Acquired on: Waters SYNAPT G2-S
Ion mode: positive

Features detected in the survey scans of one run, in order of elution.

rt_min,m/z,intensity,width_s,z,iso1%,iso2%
6.17,217.158,1.2e3,20,-,-,-
6.23,109.102,2.1e3,78,-,-,-
6.23,429.172,1.8e3,25,-,-,-
6.23,181.086,1.4e3,24,-,-,-
6.23,143.086,1.4e3,29,-,-,-
6.23,169.101,1.3e3,24,-,-,-
6.23,191.143,9.3e2,75,-,-,-
6.29,447.160,2.0e3,34,-,-,-
6.29,397.255,1.2e3,29,-,-,-
6.38,129.068,1.7e3,51,-,-,-
6.38,171.117,1.5e3,66,-,-,-
6.38,177.128,1.4e3,75,-,-,-
6.38,291.158,1.4e3,45,-,-,-
6.38,195.138,1.3e3,66,-,-,-
6.38,189.128,1.2e3,86,-,-,-
6.38,323.146,1.1e3,41,-,-,-
6.38,161.060,1.0e3,41,-,-,-
6.44,382.258,2.1e3,29,-,-,-
6.44,427.193,1.8e3,45,-,-,-
6.44,163.112,1.4e3,53,-,-,-
6.44,509.234,1.0e3,42,-,-,-
6.44,333.205,9.4e2,58,-,-,-
6.52,175.112,2.3e3,66,-,-,-
6.52,337.162,2.2e3,17,-,-,-
6.52,205.122,2.1e3,46,-,-,-
6.52,128.062,2.0e3,75,-,-,-
6.52,232.997,2.0e3,33,-,-,-
6.52,297.181,2.0e3,25,-,-,-
6.52,254.145,2.0e3,41,-,-,-
6.52,147.080,1.9e3,58,-,-,-
6.52,395.240,1.8e3,66,-,-,-
6.52,335.184,1.7e3,29,-,-,-
6.52,157.102,1.5e3,63,-,-,-
6.52,211.148,1.4e3,42,-,-,-
6.52,273.184,1.4e3,46,-,-,-
6.52,185.133,1.4e3,78,-,-,-
6.52,165.071,1.4e3,81,-,-,-
6.52,173.096,1.4e3,46,-,-,-
6.52,307.154,1.0e3,46,-,-,-
6.58,249.147,2.4e3,41,-,-,-
6.58,319.151,1.9e3,66,-,-,-
6.58,450.215,1.9e3,16,-,-,-
6.58,299.200,1.7e3,32,-,-,-
6.58,303.157,1.7e3,42,-,-,-
6.58,293.173,1.7e3,58,-,-,-
6.66,231.138,2.1e3,36,-,-,-
6.66,339.178,1.9e3,29,-,-,-
6.66,235.169,1.9e3,29,-,-,-
6.66,553.260,1.8e3,37,-,-,-
6.66,173.132,1.7e3,83,-,-,-
6.66,367.208,1.3e3,83,-,-,-
6.66,217.159,1.2e3,37,-,-,-
6.66,374.276,1.1e3,17,-,-,-
6.66,351.214,9.4e2,34,-,-,-
6.72,307.189,1.5e3,58,-,-,-
6.72,165.128,9.1e2,41,-,-,-
6.72,261.184,7.1e2,44,-,-,-
6.78,193.122,2.2e3,58,-,-,-
6.78,371.258,2.1e3,46,-,-,-
6.78,249.185,1.9e3,54,-,-,-
6.78,345.170,1.2e3,41,-,-,-
6.86,321.168,2.3e3,29,-,-,-
6.86,227.144,1.8e3,24,-,-,-
6.86,487.230,1.7e3,29,-,-,-
6.86,353.194,1.7e3,58,-,-,-
6.86,213.164,1.5e3,58,-,-,-
6.86,375.214,9.8e2,58,-,-,-
6.86,143.086,9.7e2,37,-,-,-
6.86,137.098,5.0e2,37,-,-,-
6.92,175.149,2.1e3,61,-,-,-
6.92,379.209,1.8e3,34,-,-,-
6.92,179.143,1.7e3,17,-,-,-
6.92,377.229,1.6e3,44,-,-,-
6.92,439.229,1.2e3,25,-,-,-
6.92,347.184,8.8e2,29,-,-,-
6.92,537.265,8.2e2,37,-,-,-
7.00,381.260,2.4e3,29,-,-,-
7.00,365.194,2.3e3,51,-,-,-
7.00,391.208,1.4e3,54,-,-,-
7.00,365.229,6.9e2,20,-,-,-
7.06,465.209,2.4e3,29,-,-,-
7.06,215.180,2.2e3,33,-,-,-
7.06,429.241,1.2e3,24,-,-,-
7.06,337.198,1.0e3,32,-,-,-
7.06,469.205,1.0e3,32,-,-,-
7.06,287.100,6.7e2,37,-,-,-
7.14,467.223,1.3e3,33,-,-,-
7.14,331.189,6.8e2,42,-,-,-
7.14,319.226,5.6e2,43,-,-,-
7.20,471.220,8.8e2,32,-,-,-
7.20,229.195,6.4e2,20,-,-,-
7.20,177.165,5.7e2,28,-,-,-
7.25,366.265,2.2e3,12,-,-,-
7.25,443.225,2.1e3,29,-,-,-
7.25,339.178,2.0e3,28,-,-,-
7.25,158.154,1.7e3,12,-,-,-
7.25,227.180,1.5e3,42,-,-,-
7.25,309.205,5.7e2,35,-,-,-
7.25,215.143,4.3e2,25,-,-,-
7.25,249.147,4.3e2,20,-,-,-
7.33,133.064,1.1e3,62,-,-,-
7.33,308.206,5.9e2,15,-,-,-
7.33,497.233,4.2e2,28,-,-,-
7.33,353.230,2.8e2,25,-,-,-
7.39,469.240,1.4e3,45,-,-,-
7.39,495.256,1.3e3,25,-,-,-
7.39,441.186,1.2e3,12,-,-,-
7.39,207.101,8.0e2,28,-,-,-
7.39,371.166,7.4e2,23,-,-,-
7.39,471.255,5.2e2,33,-,-,-
7.47,141.984,2.3e3,132,-,-,-
7.47,419.203,2.2e3,16,-,-,-
7.47,144.992,4.1e2,32,-,-,-
7.47,401.229,3.5e2,28,-,-,-
7.53,149.024,1.2e3,12,-,-,-
7.53,153.066,4.0e2,40,-,-,-
7.61,357.168,1.4e3,20,-,-,-
7.61,537.304,9.3e2,25,-,-,-
7.61,145.954,2.6e2,96,-,-,-
7.67,329.172,1.0e3,20,-,-,-
7.67,293.210,5.7e2,36,-,-,-
7.67,464.281,4.6e2,36,-,-,-
7.67,497.274,3.8e2,28,-,-,-
7.72,317.135,9.3e2,12,-,-,-
7.72,187.126,6.3e2,101,-,-,-
7.72,447.235,4.9e2,28,-,-,-
7.72,491.259,4.9e2,44,-,-,-
7.72,403.207,4.0e2,43,-,-,-
7.80,350.254,2.3e3,28,1,27,-
7.80,421.219,1.9e3,15,-,-,-
7.80,143.981,4.1e2,100,-,-,-
7.80,171.120,3.4e2,31,-,-,-
7.80,333.202,2.5e2,41,-,-,-
7.80,109.077,2.2e2,31,-,-,-
7.86,379.243,2.8e2,33,-,-,-
7.86,265.178,2.4e2,51,-,-,-
7.94,239.162,2.3e3,28,-,-,-
7.94,112.967,3.8e2,84,-,-,-
7.94,142.991,3.7e2,16,-,-,-
7.94,243.884,3.6e2,67,-,-,-
7.99,337.234,1.8e3,15,-,-,-
7.99,249.183,1.2e3,36,-,-,-
7.99,465.284,2.7e2,33,-,-,-
7.99,116.962,1.7e2,61,-,-,-
7.99,195.121,1.6e2,44,-,-,-
8.07,117.960,1.0e3,127,-,-,-
8.07,286.306,2.5e2,20,-,-,-
8.13,307.187,2.0e3,16,-,-,-
8.13,259.167,9.3e2,33,-,-,-
8.13,351.214,9.3e2,16,-,-,-
8.13,116.973,4.2e2,92,-,-,-
8.19,124.965,1.8e3,112,-,-,-
8.19,268.298,3.6e2,15,-,-,-
8.19,119.958,2.4e2,67,-,-,-
8.19,281.171,2.3e2,20,-,-,-
8.19,127.967,1.9e2,33,-,-,-
8.27,339.249,9.8e2,20,-,-,-
8.27,367.245,9.2e2,16,-,-,-
8.27,126.960,8.5e2,89,-,-,-
8.27,325.199,3.8e2,40,-,-,-
8.27,178.124,2.7e2,23,-,-,-
8.27,137.965,2.3e2,31,-,-,-
8.27,164.931,2.1e2,24,-,-,-
8.27,149.134,1.8e2,24,-,-,-
8.32,115.965,2.4e3,137,-,-,-
8.32,436.344,6.5e2,36,-,-,-
8.32,133.977,2.9e2,40,-,-,-
8.32,291.194,2.5e2,56,-,-,-
8.32,149.083,2.1e2,28,-,-,-
8.32,109.970,1.5e2,28,-,-,-
8.40,385.178,1.2e3,33,1,16,-
8.40,133.975,4.0e2,59,-,-,-
8.40,401.154,2.4e2,31,-,-,-
8.40,216.923,1.4e2,28,-,-,-
8.46,304.299,9.3e2,20,-,-,-
8.46,121.040,6.5e2,25,-,-,-
8.46,102.955,6.4e2,87,-,-,-
8.46,311.126,5.3e2,92,-,-,-
8.46,365.229,2.6e2,23,-,-,-
8.46,243.137,2.2e2,48,-,-,-
8.54,289.154,1.7e3,15,-,-,-
8.54,263.198,1.3e3,20,-,-,-
8.54,100.511,6.3e2,127,-,-,-
8.54,209.154,4.7e2,23,-,-,-
8.54,101.965,4.3e2,104,-,-,-
8.54,145.105,2.6e2,28,-,-,-
8.54,245.880,2.2e2,40,-,-,-
8.60,235.169,4.4e2,49,-,-,-
8.60,331.211,3.6e2,36,-,-,-
8.60,284.334,2.3e2,31,-,-,-
8.65,133.064,1.5e3,124,-,-,-
8.65,379.245,1.0e3,15,-,-,-
8.65,383.183,5.6e2,20,-,-,-
8.65,105.034,5.5e2,20,-,-,-
8.65,134.070,4.6e2,44,-,-,-
8.65,193.132,4.0e2,33,-,-,-
8.65,167.987,3.2e2,89,-,-,-
8.73,269.209,2.3e3,16,-,-,-
8.73,395.240,1.9e3,20,-,-,-
8.73,317.208,1.3e3,12,-,-,-
